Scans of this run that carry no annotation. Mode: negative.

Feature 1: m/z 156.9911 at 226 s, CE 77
      mass         RA
=====================
    59.014        100
   130.042         23

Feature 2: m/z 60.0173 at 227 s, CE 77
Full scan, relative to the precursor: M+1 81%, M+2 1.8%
      mass         RA
=====================
    60.017        100

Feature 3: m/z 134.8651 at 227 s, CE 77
      mass         RA
=====================
   134.866        100
    99.926         11
    47.899          4
    57.039          4

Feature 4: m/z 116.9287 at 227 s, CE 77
      mass         RA
=====================
   116.929        100
    99.926         36
    59.014         10
    71.050          5

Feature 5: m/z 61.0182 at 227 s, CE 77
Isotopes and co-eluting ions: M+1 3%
      mass         RA
=====================
    61.018        100

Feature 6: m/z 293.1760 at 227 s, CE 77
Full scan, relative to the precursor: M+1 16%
      mass         RA
=====================
   221.155        100
   236.106         71
   220.147         52
   192.116          7
    71.014          7
   193.160          5
    96.960          3

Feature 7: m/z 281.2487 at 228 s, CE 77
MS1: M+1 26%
      mass         RA
=====================
   281.248        100
   152.138          6

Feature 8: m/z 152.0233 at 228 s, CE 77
      mass         RA
=====================
   109.024        100
    41.999         74
   108.020         42
    43.002         14
    65.999         13
    42.996          7
    76.020          7

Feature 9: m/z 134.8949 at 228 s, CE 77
      mass         RA
=====================
   134.895        100
    99.926         14
   111.634          6
    55.132          6

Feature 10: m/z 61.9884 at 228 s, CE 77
      mass         RA
=====================
    61.988        100
    45.994          7

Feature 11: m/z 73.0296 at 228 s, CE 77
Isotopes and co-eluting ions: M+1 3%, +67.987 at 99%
      mass         RA
=====================
    73.030        100
    51.972          2

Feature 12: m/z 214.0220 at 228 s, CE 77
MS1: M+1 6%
      mass         RA
=====================
    74.310        100
    90.963         96
   124.255         94
   112.991         89
   127.819         86
   142.624         78

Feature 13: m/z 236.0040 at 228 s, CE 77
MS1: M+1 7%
      mass         RA
=====================
   151.026        100
   177.092          9
    61.989          7
   108.021          7
   178.970          6
    64.992          6

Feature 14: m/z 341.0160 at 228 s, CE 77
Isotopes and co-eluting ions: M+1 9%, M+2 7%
      mass         RA
=====================
   151.026        100
   171.949          7
   108.020          6
   120.047          6
   227.952          5
   112.057          5

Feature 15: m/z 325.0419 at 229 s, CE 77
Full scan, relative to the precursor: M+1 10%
      mass         RA
=====================
   151.026        100
   108.021          6

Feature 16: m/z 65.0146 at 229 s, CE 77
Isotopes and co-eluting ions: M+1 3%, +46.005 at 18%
      mass         RA
=====================
    65.015        100
    59.258          2

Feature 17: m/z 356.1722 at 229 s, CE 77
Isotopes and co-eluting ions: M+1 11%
      mass         RA
=====================
   183.881        100
   224.510         98
   297.750         94
    57.065         93
    79.518         91
   128.708         88

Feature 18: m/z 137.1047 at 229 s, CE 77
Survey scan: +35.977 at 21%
      mass         RA
=====================
   137.105        100
    94.981          9
   119.001          7
    83.014          7
    96.007          6

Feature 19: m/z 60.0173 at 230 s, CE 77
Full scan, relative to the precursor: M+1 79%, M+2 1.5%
      mass         RA
=====================
    60.017        100

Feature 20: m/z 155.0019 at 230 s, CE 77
      mass         RA
=====================
   145.813        100
    53.878         98

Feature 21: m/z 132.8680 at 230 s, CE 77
      mass         RA
=====================
   132.868        100
    65.015         10
   106.042         10
    78.019          4

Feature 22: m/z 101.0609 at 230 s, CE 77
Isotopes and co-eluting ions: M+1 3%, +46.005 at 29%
      mass         RA
=====================
   101.061        100
    51.728         12

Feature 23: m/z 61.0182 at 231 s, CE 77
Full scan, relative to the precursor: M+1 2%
      mass         RA
=====================
    61.018        100

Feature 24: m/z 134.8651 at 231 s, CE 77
      mass         RA
=====================
   134.866        100
    99.926          8
    47.982          3

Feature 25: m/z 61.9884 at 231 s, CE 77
      mass         RA
=====================
    61.988        100
    45.994          7

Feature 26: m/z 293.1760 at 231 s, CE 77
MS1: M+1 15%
      mass         RA
=====================
   221.155        100
   236.105         56
   220.147         47
   192.116          8
    71.014          5
   193.161          4
   236.134          4
   236.075          3
    96.961          3

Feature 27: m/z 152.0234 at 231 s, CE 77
      mass         RA
=====================
   109.025        100
    41.999         98
   108.020         52
    43.002         24
   109.016         15
    42.996         11
    81.107         10
    65.999         10
   127.035          9

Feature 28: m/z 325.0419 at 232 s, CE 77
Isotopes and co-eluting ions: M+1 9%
      mass         RA
=====================
   151.026        100
   108.021          7
   183.013          3

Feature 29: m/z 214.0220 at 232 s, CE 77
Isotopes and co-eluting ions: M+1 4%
      mass         RA
=====================
    90.864        100
    58.481         96
    53.261         86
    51.320         83

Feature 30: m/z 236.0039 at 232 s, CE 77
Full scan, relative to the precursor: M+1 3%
      mass         RA
=====================
   151.026        100
   192.117         12
   123.871          9
    59.014          8

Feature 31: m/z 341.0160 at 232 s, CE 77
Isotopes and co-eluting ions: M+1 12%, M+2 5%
      mass         RA
=====================
   151.026        100
   108.021         11
    59.736          9
   101.459          9
    61.631          9
   118.761          8
    84.231          8
   183.274          8
    55.060          7

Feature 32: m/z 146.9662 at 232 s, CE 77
      mass         RA
=====================
    61.988        100
    71.050         53
    82.994          8

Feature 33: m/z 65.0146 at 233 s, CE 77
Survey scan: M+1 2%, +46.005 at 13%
      mass         RA
=====================
    65.015        100
    64.007          2

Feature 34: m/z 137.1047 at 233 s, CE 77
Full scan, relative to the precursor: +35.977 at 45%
      mass         RA
=====================
   137.105        100
    99.926          8

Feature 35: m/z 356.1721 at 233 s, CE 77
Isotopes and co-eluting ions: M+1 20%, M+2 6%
      mass         RA
=====================
    52.284        100
   315.573         99
    80.696         91
    52.364         90

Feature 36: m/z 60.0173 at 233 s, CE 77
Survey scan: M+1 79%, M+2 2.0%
      mass         RA
=====================
    60.017        100
    59.986          1

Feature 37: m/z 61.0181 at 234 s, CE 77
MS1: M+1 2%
      mass         RA
=====================
    61.018        100

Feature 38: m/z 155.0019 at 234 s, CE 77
      mass         RA
=====================
    92.563        100
    67.355         98
   142.313         86

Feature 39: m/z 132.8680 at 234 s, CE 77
      mass         RA
=====================
   132.868        100
    41.449          2

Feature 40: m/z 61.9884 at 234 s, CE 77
      mass         RA
=====================
    61.988        100
    45.994          6

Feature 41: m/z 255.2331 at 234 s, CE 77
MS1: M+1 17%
      mass         RA
=====================
   255.233        100
    81.720          2

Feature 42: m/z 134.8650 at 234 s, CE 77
      mass         RA
=====================
   134.866        100
    99.926          8

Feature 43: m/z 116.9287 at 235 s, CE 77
      mass         RA
=====================
   116.929        100
    99.926         40
    59.014         22

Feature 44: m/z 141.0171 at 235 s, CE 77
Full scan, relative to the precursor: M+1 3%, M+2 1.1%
      mass         RA
=====================
    59.014        100

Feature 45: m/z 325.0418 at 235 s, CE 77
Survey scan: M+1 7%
      mass         RA
=====================
   151.026        100
    79.958          9
   108.021          7
   235.739          7
   292.943          6
   261.722          6

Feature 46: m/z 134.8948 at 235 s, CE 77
      mass         RA
=====================
   134.895        100
    99.926         12
   107.991          5

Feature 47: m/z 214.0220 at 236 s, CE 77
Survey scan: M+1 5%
      mass         RA
=====================
   116.997        100
   193.010         88
    67.946         84
   167.080         79

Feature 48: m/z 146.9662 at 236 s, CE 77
      mass         RA
=====================
    61.988        100
    71.050         19
    45.993          5

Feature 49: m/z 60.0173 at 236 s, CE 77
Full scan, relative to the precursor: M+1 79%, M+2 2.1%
      mass         RA
=====================
    60.017        100

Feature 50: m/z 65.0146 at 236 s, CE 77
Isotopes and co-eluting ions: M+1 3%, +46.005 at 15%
      mass         RA
=====================
    65.015        100
    64.007          2

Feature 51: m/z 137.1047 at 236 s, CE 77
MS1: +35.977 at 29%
      mass         RA
=====================
   137.105        100
    99.926          5
    48.008          4

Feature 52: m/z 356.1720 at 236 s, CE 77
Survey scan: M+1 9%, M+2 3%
      mass         RA
=====================
    77.896        100
   267.021         98
    76.969         86
    82.915         84

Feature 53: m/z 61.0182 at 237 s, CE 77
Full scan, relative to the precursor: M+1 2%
      mass         RA
=====================
    61.018        100

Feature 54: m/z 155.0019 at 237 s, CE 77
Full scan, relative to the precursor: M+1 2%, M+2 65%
      mass         RA
=====================
    93.339        100
    72.712         92
    49.001         89
    93.275         85
   105.490         83

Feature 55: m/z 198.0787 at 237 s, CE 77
      mass         RA
=====================
    63.989        100
    61.988         90
   186.124         87
    45.012         86
   179.109         85
   135.830         84

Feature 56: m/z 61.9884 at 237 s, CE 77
      mass         RA
=====================
    61.988        100
    45.994          7

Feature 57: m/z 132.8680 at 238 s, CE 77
      mass         RA
=====================
   132.868        100
    41.552          2
    95.627          2
    73.265          2
    60.777          2

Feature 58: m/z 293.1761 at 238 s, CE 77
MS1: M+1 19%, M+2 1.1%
      mass         RA
=====================
   221.155        100
   236.106         69
   220.147         46
   293.179          6
   192.117          6
   274.882          5
    71.014          3
   193.159          3

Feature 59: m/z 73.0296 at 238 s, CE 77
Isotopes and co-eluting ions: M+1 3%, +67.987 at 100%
      mass         RA
=====================
    73.030        100
    50.180          2

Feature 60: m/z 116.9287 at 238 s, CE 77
      mass         RA
=====================
   116.929        100
    99.926         45
    59.014         20
    90.010         10
    71.050          5

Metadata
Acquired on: Thermo Orbitrap Exploris 240
Sample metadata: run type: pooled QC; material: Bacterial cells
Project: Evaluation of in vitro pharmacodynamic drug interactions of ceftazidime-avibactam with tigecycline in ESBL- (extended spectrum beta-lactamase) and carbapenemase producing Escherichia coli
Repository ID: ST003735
